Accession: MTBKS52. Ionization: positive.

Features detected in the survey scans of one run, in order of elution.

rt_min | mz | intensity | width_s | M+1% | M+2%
12.85 | 424.364 | 2.3e1 | 8 | - | -
12.85 | 394.350 | 2.1e1 | 3 | - | -
12.86 | 140.995 | 2.2e1 | 3 | - | -
12.86 | 241.884 | 2.2e1 | 5 | - | -
12.88 | 138.973 | 1.4e1 | 5 | - | -
12.89 | 184.986 | 5.6e1 | 8 | 16 | -
12.89 | 243.881 | 2.6e1 | 3 | - | -
12.89 | 156.994 | 1.4e1 | 5 | - | -
12.90 | 385.300 | 4.2e1 | 12 | - | -
12.90 | 363.314 | 3.8e1 | 6 | - | -
12.91 | 141.964 | 5.9e1 | 5 | - | -
12.92 | 158.963 | 4.3e1 | 31 | - | -
12.92 | 112.519 | 3.0e1 | 13 | - | -
12.92 | 165.985 | 1.8e1 | 7 | - | -
12.95 | 113.966 | 3.5e1 | 28 | - | -
12.95 | 186.983 | 1.9e1 | 4 | - | -
12.97 | 408.378 | 2.3e1 | 7 | - | -
12.97 | 334.312 | 2.1e1 | 3 | - | -
12.98 | 140.995 | 3.0e1 | 6 | - | -
12.98 | 471.259 | 2.0e1 | 7 | - | -
12.98 | 407.331 | 1.5e1 | 5 | - | -
12.99 | 111.521 | 5.1e1 | 47 | - | -
13.01 | 546.323 | 3.9e1 | 6 | - | -
13.01 | 503.297 | 1.4e1 | 5 | - | -
13.01 | 385.298 | 2.5e1 | 11 | - | -
13.01 | 241.888 | 2.4e1 | 7 | - | -
13.02 | 364.339 | 2.6e1 | 6 | - | -
13.02 | 100.013 | 1.8e1 | 8 | - | -
13.02 | 660.364 | 1.6e1 | 4 | - | -
13.03 | 141.964 | 5.5e1 | 4 | - | -
13.03 | 125.973 | 1.4e1 | 5 | - | -
13.04 | 549.418 | 4.6e1 | 5 | - | -
13.04 | 693.471 | 2.0e1 | 7 | - | -
13.05 | 711.465 | 6.7e1 | 4 | - | -
13.05 | 465.224 | 4.9e1 | 5 | 56 | -
13.05 | 890.553 | 4.5e1 | 5 | 64 | -
13.05 | 186.976 | 3.4e1 | 3 | - | -
13.05 | 466.224 | 2.8e1 | 12 | - | -
13.05 | 465.732 | 2.5e1 | 8 | - | -
13.05 | 895.517 | 2.5e1 | 4 | - | -
13.05 | 303.684 | 1.5e1 | 4 | - | -
13.06 | 509.289 | 6.7e1 | 10 | - | -
13.06 | 588.367 | 3.0e1 | 5 | - | -
13.06 | 550.430 | 2.3e1 | 3 | - | -
13.07 | 338.285 | 7.1e1 | 6 | - | -
13.08 | 634.466 | 1.7e1 | 4 | 35 | -
13.09 | 364.341 | 2.0e1 | 6 | - | -
13.09 | 570.468 | 1.7e1 | 9 | - | -
13.11 | 182.968 | 4.2e1 | 3 | - | -
13.11 | 531.268 | 1.9e1 | 3 | - | -
13.11 | 154.994 | 1.6e1 | 4 | - | -
13.12 | 531.410 | 6.1e1 | 5 | - | -
13.12 | 140.997 | 3.0e1 | 7 | - | -
13.12 | 165.991 | 2.3e1 | 9 | - | -
13.12 | 145.960 | 2.2e1 | 12 | - | -
13.13 | 465.226 | 3.9e1 | 3 | - | -
13.13 | 711.477 | 3.3e1 | 3 | - | -
13.13 | 549.409 | 2.9e1 | 7 | - | -
13.14 | 182.972 | 3.2e1 | 3 | - | -
13.14 | 263.237 | 2.4e1 | 4 | - | -
13.14 | 114.015 | 1.5e1 | 4 | - | -
13.15 | 184.987 | 5.0e1 | 19 | 12 | -
13.16 | 113.017 | 3.0e1 | 40 | - | -
13.16 | 241.887 | 2.2e1 | 3 | - | -
13.19 | 110.019 | 3.5e1 | 19 | - | -
13.20 | 141.960 | 4.4e1 | 6 | - | -
13.20 | 101.009 | 1.3e1 | 7 | - | -
13.21 | 139.990 | 6.9e1 | 74 | - | -
13.23 | 158.964 | 3.5e1 | 8 | - | -
13.23 | 526.432 | 2.8e1 | 19 | - | -
13.23 | 165.986 | 1.8e1 | 3 | - | -
13.24 | 184.990 | 5.3e1 | 4 | - | -
13.26 | 156.989 | 1.4e1 | 6 | - | -
13.26 | 591.114 | 1.4e1 | 9 | - | -
13.26 | 117.958 | 1.3e1 | 5 | - | -
13.27 | 489.171 | 2.1e1 | 5 | - | -
13.27 | 117.963 | 1.6e1 | 8 | - | -
13.27 | 245.886 | 1.6e1 | 3 | - | -
13.28 | 418.255 | 3.0e1 | 7 | - | -
13.28 | 435.255 | 6.6e1 | 16 | - | -
13.28 | 143.963 | 5.2e1 | 17 | - | -
13.28 | 115.968 | 2.9e1 | 13 | - | -
13.29 | 491.178 | 6.2e1 | 6 | - | -
13.29 | 263.243 | 5.0e1 | 7 | - | -
13.29 | 182.969 | 3.7e1 | 5 | - | -
13.29 | 269.966 | 1.3e1 | 4 | - | -
13.30 | 140.997 | 3.7e1 | 19 | - | -
13.31 | 435.247 | 6.7e1 | 6 | - | -
13.31 | 111.521 | 4.9e1 | 18 | - | -
13.31 | 457.238 | 3.9e1 | 12 | - | -
13.31 | 488.164 | 1.7e1 | 7 | - | -
13.31 | 269.177 | 1.5e1 | 6 | - | -
13.33 | 101.069 | 1.7e1 | 11 | - | -
13.35 | 243.890 | 3.7e1 | 8 | - | -
13.35 | 418.240 | 2.6e1 | 3 | - | -
13.36 | 137.967 | 1.4e1 | 8 | - | -
13.37 | 491.167 | 3.4e1 | 4 | - | -
13.37 | 509.288 | 2.6e1 | 8 | - | -
13.39 | 540.179 | 2.4e1 | 4 | - | -
13.39 | 101.074 | 1.8e1 | 11 | - | -
